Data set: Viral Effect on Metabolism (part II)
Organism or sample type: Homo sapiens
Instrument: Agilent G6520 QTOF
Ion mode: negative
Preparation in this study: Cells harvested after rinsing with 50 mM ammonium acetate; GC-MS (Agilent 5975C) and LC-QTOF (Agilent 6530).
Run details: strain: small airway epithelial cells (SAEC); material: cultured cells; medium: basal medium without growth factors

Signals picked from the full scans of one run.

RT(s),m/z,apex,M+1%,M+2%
200,403.129,9.3e2,-,-
201,297.151,2.5e3,-,-
201,262.073,1.1e3,-,-
201,334.142,9.9e2,-,-
202,242.077,9.8e2,-,-
203,248.054,9.9e2,-,-
204,365.103,1.5e3,-,-
204,313.239,1.2e3,-,-
204,291.098,1.0e3,-,-
204,161.047,9.9e2,-,-
204,908.053,9.7e2,-,-
204,407.055,9.3e2,-,-
206,433.294,1.1e3,-,-
206,138.020,9.7e2,-,-
207,333.279,1.1e3,-,-
208,329.268,2.2e3,29,-
208,915.595,1.9e3,56,39
209,913.578,2.4e3,58,-
209,911.562,2.0e3,50,-
210,909.546,2.2e3,61,-
210,325.273,1.3e3,-,-
211,165.021,1.3e3,-,-
211,367.239,1.1e3,-,-
212,871.568,1.9e3,62,-
212,194.988,1.7e3,-,-
212,279.229,9.2e2,-,-
213,873.579,2.6e3,51,41
213,354.247,2.3e3,-,-
213,342.242,2.2e3,-,-
213,299.258,1.4e3,-,-
213,907.530,1.2e3,50,-
213,439.087,9.4e2,-,-
214,367.245,1.5e3,-,-
214,477.319,1.1e3,-,-
214,696.360,1.0e3,-,-
214,892.584,9.4e2,-,-
215,509.348,2.4e3,33,-
215,495.335,1.8e3,-,-
215,407.061,1.1e3,-,-
216,463.323,2.3e3,-,-
216,848.567,1.7e3,85,-
216,580.961,9.1e2,-,-
217,373.293,1.3e3,-,-
217,143.032,1.1e3,-,-
217,780.028,9.8e2,-,-
217,308.187,9.3e2,-,-
218,303.231,1.3e3,-,-
218,508.292,1.2e3,-,-
218,843.536,1.1e3,55,-
219,670.346,2.3e3,44,-
219,881.516,1.3e3,-,-
220,386.271,2.8e3,27,-
221,819.538,2.6e3,52,-
221,855.499,1.7e3,82,-
221,530.970,9.7e2,-,-
222,403.306,1.3e3,-,-
222,131.031,9.0e2,-,-
223,476.163,1.1e3,-,-
224,271.227,2.2e3,-,-
224,728.388,1.5e3,-,-
224,726.373,1.3e3,57,-
224,686.231,1.2e3,-,-
225,119.136,1.4e3,-,-
225,176.984,1.3e3,-,-
225,316.115,1.1e3,-,-
226,271.084,2.4e3,-,-
226,384.257,2.4e3,37,-
226,181.071,1.2e3,-,-
226,829.485,1.2e3,-,-
226,467.305,1.1e3,-,-
226,413.125,9.5e2,-,-
227,521.170,1.8e3,-,-
227,267.231,1.6e3,-,-
227,143.035,1.6e3,-,-
227,795.536,1.3e3,-,-
227,499.135,1.0e3,-,-
227,866.006,9.5e2,-,-
228,793.522,2.7e3,51,-
228,481.318,1.9e3,30,-
228,101.024,1.9e3,-,-
228,311.167,1.7e3,-,-
228,366.109,1.4e3,-,-
228,353.213,1.2e3,-,-
228,315.252,9.2e2,-,-
229,836.297,2.2e3,-,-
229,435.294,1.5e3,-,-
229,528.161,1.1e3,-,-
229,765.157,1.0e3,-,-
230,337.236,2.9e3,31,-
230,483.132,1.8e3,-,-
230,71.014,1.7e3,-,-
230,85.030,1.5e3,-,-
230,543.153,1.5e3,-,-
230,387.113,1.5e3,-,-
230,449.292,9.7e2,-,-
231,170.079,2.1e3,-,-
231,356.175,1.8e3,-,-
231,461.045,1.2e3,-,-
231,781.480,1.1e3,44,-
231,1063.294,9.2e2,-,-
